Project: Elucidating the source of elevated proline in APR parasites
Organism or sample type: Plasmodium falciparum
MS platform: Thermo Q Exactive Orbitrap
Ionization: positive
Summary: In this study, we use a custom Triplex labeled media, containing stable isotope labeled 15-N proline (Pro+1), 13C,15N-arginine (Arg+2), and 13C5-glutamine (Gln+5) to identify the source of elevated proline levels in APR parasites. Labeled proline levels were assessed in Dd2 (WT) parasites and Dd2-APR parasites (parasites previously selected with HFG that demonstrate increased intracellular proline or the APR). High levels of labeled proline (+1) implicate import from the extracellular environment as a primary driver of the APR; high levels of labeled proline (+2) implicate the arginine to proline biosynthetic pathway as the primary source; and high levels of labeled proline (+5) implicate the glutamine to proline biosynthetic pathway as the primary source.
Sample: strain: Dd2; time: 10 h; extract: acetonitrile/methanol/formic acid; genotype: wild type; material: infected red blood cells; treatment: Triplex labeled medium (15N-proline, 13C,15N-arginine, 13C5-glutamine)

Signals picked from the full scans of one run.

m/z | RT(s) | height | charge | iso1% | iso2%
448.051 | 249 | 3.9e5 | - | - | -
442.060 | 249 | 2.3e5 | - | - | -
684.145 | 249 | 2.2e5 | 1 | 61 | -
214.101 | 249 | 1.9e5 | - | - | -
214.121 | 249 | 1.5e5 | - | - | -
195.123 | 249 | 5.7e5 | - | - | -
177.044 | 249 | 3.6e5 | - | - | -
713.068 | 249 | 1.9e5 | - | - | -
215.089 | 249 | 1.5e5 | - | - | -
133.086 | 249 | 1.3e5 | - | - | -
655.316 | 250 | 3.1e5 | 1 | 35 | -
283.050 | 250 | 2.0e5 | - | - | -
450.048 | 250 | 1.8e5 | - | - | -
703.187 | 250 | 1.4e5 | 1 | 49 | -
651.186 | 250 | 3.8e5 | - | - | -
214.100 | 250 | 2.2e5 | - | - | -
179.041 | 251 | 3.5e5 | - | - | -
214.170 | 251 | 2.3e5 | - | - | -
641.262 | 251 | 1.5e5 | - | - | -
214.081 | 251 | 1.9e5 | - | - | -
298.097 | 251 | 1.8e5 | - | - | -
711.070 | 251 | 1.4e5 | - | - | -
389.057 | 251 | 1.1e5 | - | - | -
314.092 | 252 | 1.2e5 | - | - | -
501.055 | 252 | 2.3e5 | - | - | -
414.301 | 252 | 1.5e5 | 1 | 35 | -
446.054 | 253 | 6.2e5 | - | - | -
214.009 | 253 | 2.6e5 | - | - | -
89.507 | 253 | 1.8e5 | - | - | -
103.955 | 253 | 1.4e5 | - | - | -
214.104 | 253 | 1.2e5 | - | - | -
395.048 | 253 | 1.3e5 | - | - | -
181.038 | 254 | 1.2e5 | - | - | -
100.050 | 255 | 1.1e5 | - | - | -
214.100 | 255 | 2.1e5 | - | - | -
214.081 | 255 | 1.7e5 | - | - | -
214.059 | 255 | 2.1e5 | 1 | 13 | -
214.122 | 256 | 2.2e5 | - | - | -
214.100 | 256 | 2.5e5 | - | - | -
214.079 | 257 | 2.6e5 | - | - | -
214.081 | 258 | 2.0e5 | - | - | -
89.507 | 258 | 1.4e5 | - | - | -
214.170 | 259 | 2.9e5 | - | - | -
214.104 | 259 | 1.1e5 | - | - | -
214.121 | 259 | 1.8e5 | - | - | -
214.101 | 259 | 2.5e5 | - | - | -
176.962 | 259 | 1.3e5 | - | - | -
215.089 | 260 | 2.0e5 | - | - | -
142.004 | 261 | 3.0e5 | - | - | -
216.096 | 261 | 1.9e5 | - | - | -
214.081 | 262 | 2.0e5 | - | - | -
214.056 | 263 | 2.7e5 | - | - | -
520.510 | 263 | 1.4e5 | - | - | -
214.173 | 263 | 3.2e5 | 1 | 12 | -
214.124 | 263 | 2.5e5 | - | - | -
550.629 | 264 | 4.9e5 | 1 | 38 | 8
121.040 | 264 | 2.6e5 | - | - | -
651.146 | 264 | 4.1e5 | - | - | -
214.100 | 264 | 2.8e5 | - | - | -
653.143 | 264 | 1.3e5 | - | - | -
111.092 | 264 | 2.8e5 | - | - | -
214.076 | 264 | 1.2e5 | - | - | -
140.054 | 265 | 4.4e5 | - | - | -
150.068 | 265 | 2.9e5 | - | - | -
522.598 | 265 | 1.4e5 | 1 | 42 | -
214.008 | 265 | 3.3e5 | - | - | -
214.101 | 265 | 2.7e5 | - | - | -
696.650 | 265 | 1.2e5 | 1 | 42 | -
159.027 | 265 | 1.1e5 | - | - | -
625.520 | 266 | 1.3e5 | 1 | 47 | -
214.055 | 266 | 2.5e5 | - | - | -
195.088 | 266 | 1.6e5 | - | - | -
668.619 | 266 | 1.5e5 | - | - | -
627.535 | 267 | 1.1e5 | - | - | -
294.906 | 267 | 1.1e5 | - | - | -
214.104 | 267 | 1.5e5 | - | - | -
130.050 | 267 | 3.8e5 | - | - | -
80.948 | 268 | 3.2e5 | - | - | -
599.504 | 268 | 2.7e5 | - | - | -
573.489 | 268 | 1.1e5 | 1 | 49 | -
135.067 | 268 | 3.6e5 | - | - | -
575.504 | 269 | 5.1e5 | 1 | 46 | -
651.146 | 269 | 2.1e5 | - | - | -
339.290 | 269 | 1.2e5 | 1 | 30 | -
216.096 | 269 | 1.8e5 | - | - | -
313.274 | 269 | 4.2e5 | - | - | -
121.966 | 269 | 1.8e5 | - | - | -
605.551 | 270 | 4.8e5 | 1 | 38 | 11
341.305 | 270 | 2.1e5 | - | - | -
326.378 | 270 | 1.6e5 | - | - | -
225.099 | 270 | 1.4e5 | - | - | -
220.082 | 270 | 1.2e5 | - | - | -
82.945 | 270 | 1.2e5 | - | - | -
578.523 | 270 | 4.8e5 | 1 | 31 | -
167.107 | 270 | 1.6e5 | - | - | -
214.170 | 271 | 2.9e5 | - | - | -
214.124 | 271 | 2.8e5 | - | - | -
214.079 | 271 | 3.0e5 | - | - | -
215.089 | 271 | 2.2e5 | - | - | -
360.363 | 271 | 1.7e5 | - | - | -
214.101 | 272 | 2.8e5 | - | - | -
214.076 | 272 | 1.3e5 | - | - | -
332.331 | 272 | 6.1e5 | 1 | 24 | -
298.347 | 272 | 1.8e5 | 1 | 25 | -
599.254 | 272 | 1.7e5 | 1 | 37 | -
305.304 | 272 | 1.3e5 | - | - | -
199.054 | 272 | 1.2e5 | - | - | -
216.096 | 273 | 1.6e5 | - | - | -
214.173 | 273 | 3.3e5 | - | - | -
304.300 | 274 | 4.3e5 | - | - | -
369.429 | 275 | 3.0e5 | - | - | -
258.279 | 275 | 2.3e5 | - | - | -
214.101 | 275 | 2.7e5 | - | - | -
205.928 | 275 | 1.6e5 | - | - | -
110.522 | 275 | 1.2e5 | - | - | -
139.988 | 275 | 1.2e5 | - | - | -
146.981 | 276 | 6.0e5 | - | - | -
203.931 | 276 | 2.3e5 | - | - | -
322.192 | 276 | 1.2e5 | - | - | -
340.394 | 276 | 2.3e5 | 1 | 34 | -
230.248 | 277 | 5.5e5 | - | - | -
168.066 | 277 | 4.4e5 | - | - | -
262.180 | 277 | 4.4e5 | 1 | 23 | -
214.253 | 277 | 1.2e5 | - | - | -
312.363 | 277 | 2.1e5 | - | - | -
141.111 | 277 | 1.6e5 | - | - | -
251.047 | 277 | 1.4e5 | - | - | -
213.960 | 277 | 1.2e5 | - | - | -
214.174 | 277 | 2.2e5 | - | - | -
89.507 | 277 | 1.8e5 | - | - | -
111.020 | 278 | 2.6e5 | - | - | -
431.393 | 278 | 2.2e5 | - | - | -
284.331 | 278 | 2.0e5 | 1 | 25 | -
185.965 | 278 | 1.4e5 | - | - | -
74.024 | 278 | 2.9e5 | - | - | -
99.080 | 278 | 2.8e5 | - | - | -
372.348 | 278 | 1.9e5 | - | - | -
402.358 | 279 | 5.2e5 | 1 | 25 | -
137.046 | 279 | 4.2e5 | - | - | -
347.954 | 279 | 1.6e5 | 1 | 17 | -
182.191 | 279 | 1.5e5 | - | - | -
103.956 | 280 | 1.4e5 | - | - | -
304.155 | 280 | 2.5e5 | - | - | -
111.092 | 280 | 2.2e5 | - | - | -
214.076 | 280 | 1.1e5 | - | - | -
122.097 | 280 | 1.5e5 | - | - | -
164.057 | 281 | 3.6e5 | - | - | -
136.112 | 281 | 2.3e5 | - | - | -
100.050 | 281 | 1.2e5 | - | - | -
131.045 | 281 | 3.6e5 | - | - | -
623.504 | 281 | 4.5e5 | 1 | 53 | -
308.295 | 281 | 2.9e5 | - | - | -
573.489 | 282 | 7.0e5 | 1 | 40 | -
651.535 | 282 | 6.6e5 | 1 | 38 | -
589.520 | 282 | 5.6e5 | - | - | -
597.489 | 282 | 5.3e5 | 1 | 40 | -
282.279 | 282 | 5.1e5 | 1 | 26 | -
310.311 | 282 | 5.0e5 | 1 | 22 | -
313.274 | 282 | 4.5e5 | 1 | 22 | -
749.534 | 282 | 4.4e5 | 1 | 46 | -
337.274 | 282 | 4.2e5 | 1 | 24 | 7
766.560 | 282 | 3.8e5 | 1 | 42 | -
341.305 | 282 | 3.8e5 | 1 | 25 | -
775.549 | 282 | 3.2e5 | 1 | 46 | -
563.504 | 282 | 3.1e5 | 1 | 46 | -
98.984 | 282 | 2.7e5 | - | - | -
156.066 | 282 | 2.2e5 | - | - | -
173.021 | 282 | 2.1e5 | - | - | -
475.283 | 282 | 1.8e5 | - | - | -
777.564 | 282 | 1.6e5 | 1 | 36 | -
725.512 | 282 | 1.5e5 | - | - | -
244.958 | 282 | 1.4e5 | - | - | -
764.545 | 282 | 1.3e5 | 1 | 68 | -
587.504 | 282 | 1.2e5 | 1 | 49 | -
250.999 | 282 | 1.2e5 | - | - | -
100.112 | 282 | 1.2e5 | - | - | -
202.071 | 282 | 1.2e5 | - | - | -
150.882 | 282 | 1.1e5 | 2 | 26 | -
629.551 | 282 | 5.8e5 | 1 | 46 | 15
549.488 | 282 | 2.5e5 | 1 | 37 | -
230.140 | 282 | 2.4e5 | - | - | -
629.492 | 282 | 2.3e5 | 1 | 51 | 32
655.508 | 282 | 1.9e5 | 1 | 37 | -
773.534 | 282 | 1.7e5 | 1 | 43 | -
617.551 | 282 | 1.5e5 | - | - | -
551.505 | 282 | 1.4e5 | - | - | -
155.011 | 282 | 1.3e5 | - | - | -
137.028 | 282 | 2.9e5 | - | - | -
747.518 | 282 | 1.5e5 | 1 | 49 | -
655.316 | 282 | 1.3e5 | - | - | -
590.523 | 282 | 2.2e5 | - | - | -
392.288 | 282 | 1.9e5 | - | - | -
493.293 | 282 | 1.6e5 | - | - | -
649.520 | 282 | 1.5e5 | - | - | -
85.028 | 283 | 4.3e5 | - | - | -
127.039 | 283 | 3.0e5 | - | - | -
771.516 | 283 | 2.5e5 | - | - | -
205.017 | 283 | 2.1e5 | - | - | -
144.066 | 283 | 1.3e5 | - | - | -
162.076 | 283 | 1.2e5 | - | - | -
